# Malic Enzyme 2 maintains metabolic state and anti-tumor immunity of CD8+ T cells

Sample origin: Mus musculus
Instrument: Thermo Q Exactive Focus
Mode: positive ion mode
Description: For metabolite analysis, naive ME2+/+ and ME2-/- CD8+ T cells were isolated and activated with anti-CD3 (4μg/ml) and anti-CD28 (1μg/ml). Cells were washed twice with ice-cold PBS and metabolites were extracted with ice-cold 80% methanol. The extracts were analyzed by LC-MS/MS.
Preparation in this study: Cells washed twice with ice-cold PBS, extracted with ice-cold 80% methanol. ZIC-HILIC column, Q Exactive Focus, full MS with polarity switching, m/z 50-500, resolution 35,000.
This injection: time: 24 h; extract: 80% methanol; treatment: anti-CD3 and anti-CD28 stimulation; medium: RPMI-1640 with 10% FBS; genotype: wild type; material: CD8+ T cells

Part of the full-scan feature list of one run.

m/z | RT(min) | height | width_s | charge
394.049 | 7.74 | 1.5e5 | 15 | -
716.062 | 7.75 | 1.9e6 | 210 | -
876.071 | 7.75 | 1.3e6 | 204 | -
366.549 | 7.75 | 2.5e5 | 174 | -
449.049 | 7.75 | 1.7e5 | 91 | -
79.119 | 7.75 | 1.6e5 | 91 | -
340.047 | 7.77 | 1.9e6 | 217 | -
550.063 | 7.77 | 1.0e6 | 209 | -
304.300 | 7.77 | 1.0e6 | 8 | 1
368.425 | 7.77 | 3.2e5 | 9 | 1
298.347 | 7.77 | 1.6e5 | 7 | -
312.363 | 7.77 | 1.5e5 | 7 | -
412.321 | 7.77 | 1.3e5 | 6 | -
874.074 | 7.78 | 2.2e6 | 210 | -
444.057 | 7.78 | 1.4e6 | 211 | -
442.059 | 7.78 | 4.7e5 | 204 | -
202.180 | 7.78 | 4.4e5 | 18 | -
656.070 | 7.78 | 3.7e5 | 198 | -
716.562 | 7.78 | 2.1e5 | 13 | -
710.571 | 7.78 | 1.6e5 | 72 | -
873.075 | 7.80 | 2.1e6 | 211 | -
606.062 | 7.80 | 8.4e5 | 197 | -
287.044 | 7.80 | 5.9e5 | 218 | -
364.552 | 7.80 | 3.1e5 | 148 | -
341.045 | 7.80 | 2.5e5 | 154 | -
284.331 | 7.80 | 2.2e5 | 6 | -
554.556 | 7.80 | 2.0e5 | 93 | -
625.519 | 7.80 | 2.0e5 | 5 | 1
367.547 | 7.80 | 1.8e5 | 155 | -
363.553 | 7.80 | 1.7e5 | 72 | -
627.536 | 7.80 | 1.4e5 | 5 | 1
902.575 | 7.80 | 1.3e5 | 5 | -
181.038 | 7.81 | 9.2e5 | 206 | -
870.079 | 7.81 | 7.0e5 | 201 | -
421.549 | 7.81 | 3.0e5 | 178 | -
599.504 | 7.81 | 1.6e5 | 5 | 1
611.055 | 7.81 | 1.6e5 | 122 | -
242.284 | 7.81 | 1.4e5 | 13 | -
183.035 | 7.81 | 1.2e5 | 109 | -
713.026 | 7.81 | 1.2e5 | 199 | -
314.544 | 7.81 | 1.2e5 | 24 | -
471.557 | 7.81 | 1.1e5 | 20 | -
551.062 | 7.83 | 1.8e6 | 211 | -
342.044 | 7.83 | 7.6e5 | 214 | -
445.055 | 7.83 | 7.1e5 | 198 | -
718.058 | 7.83 | 7.1e5 | 194 | -
79.452 | 7.83 | 5.7e5 | 223 | -
604.065 | 7.83 | 5.0e5 | 190 | -
450.048 | 7.83 | 4.0e5 | 200 | -
312.547 | 7.83 | 3.6e5 | 186 | -
495.063 | 7.83 | 3.1e5 | 203 | -
711.569 | 7.83 | 2.7e5 | 187 | -
817.077 | 7.83 | 2.2e5 | 32 | -
79.341 | 7.83 | 1.7e5 | 205 | -
314.342 | 7.83 | 1.6e5 | 6 | -
554.057 | 7.84 | 2.0e6 | 225 | -
214.253 | 7.84 | 1.2e6 | 12 | 1
578.418 | 7.84 | 4.9e5 | 5 | -
79.673 | 7.84 | 3.1e5 | 222 | -
600.403 | 7.84 | 2.3e5 | 5 | -
289.041 | 7.84 | 2.0e5 | 214 | -
344.041 | 7.84 | 2.0e5 | 133 | -
558.051 | 7.84 | 1.8e5 | 15 | -
555.554 | 7.84 | 1.7e5 | 116 | -
368.028 | 7.84 | 1.4e5 | 27 | -
324.147 | 7.84 | 1.4e5 | 27 | -
480.345 | 7.86 | 1.1e6 | 5 | 1
248.237 | 7.86 | 8.4e5 | 6 | 1
353.145 | 7.86 | 7.7e5 | 6 | 1
466.329 | 7.86 | 6.4e5 | 5 | 1
391.053 | 7.86 | 4.8e5 | 202 | -
609.057 | 7.86 | 4.6e5 | 199 | 1
395.047 | 7.86 | 2.4e5 | 191 | -
553.540 | 7.86 | 2.0e5 | 105 | -
286.310 | 7.86 | 1.2e5 | 4 | -
572.371 | 7.87 | 1.2e6 | 5 | 1
497.060 | 7.87 | 8.6e5 | 213 | -
570.356 | 7.87 | 7.4e5 | 5 | 1
102.128 | 7.87 | 7.0e5 | 29 | -
339.048 | 7.87 | 6.6e5 | 197 | -
552.403 | 7.87 | 5.0e5 | 5 | -
603.066 | 7.87 | 3.6e5 | 185 | -
552.559 | 7.87 | 2.7e5 | 152 | -
574.388 | 7.87 | 2.2e5 | 5 | -
101.071 | 7.87 | 2.1e5 | 10 | -
576.403 | 7.87 | 2.0e5 | 5 | -
357.348 | 7.87 | 1.5e5 | 5 | -
566.455 | 7.87 | 1.2e5 | 4 | -
550.387 | 7.89 | 2.1e6 | 5 | 1
501.054 | 7.89 | 8.5e5 | 219 | -
568.340 | 7.89 | 6.4e5 | 5 | 1
538.387 | 7.89 | 6.2e5 | 4 | 1
608.059 | 7.89 | 5.9e5 | 193 | -
337.052 | 7.89 | 3.3e5 | 184 | -
664.058 | 7.89 | 3.2e5 | 185 | -
708.074 | 7.89 | 2.4e5 | 127 | -
502.293 | 7.89 | 2.0e5 | 8 | -
738.571 | 7.89 | 1.9e5 | 144 | -
228.268 | 7.89 | 1.7e5 | 6 | -
464.314 | 7.89 | 1.7e5 | 7 | -
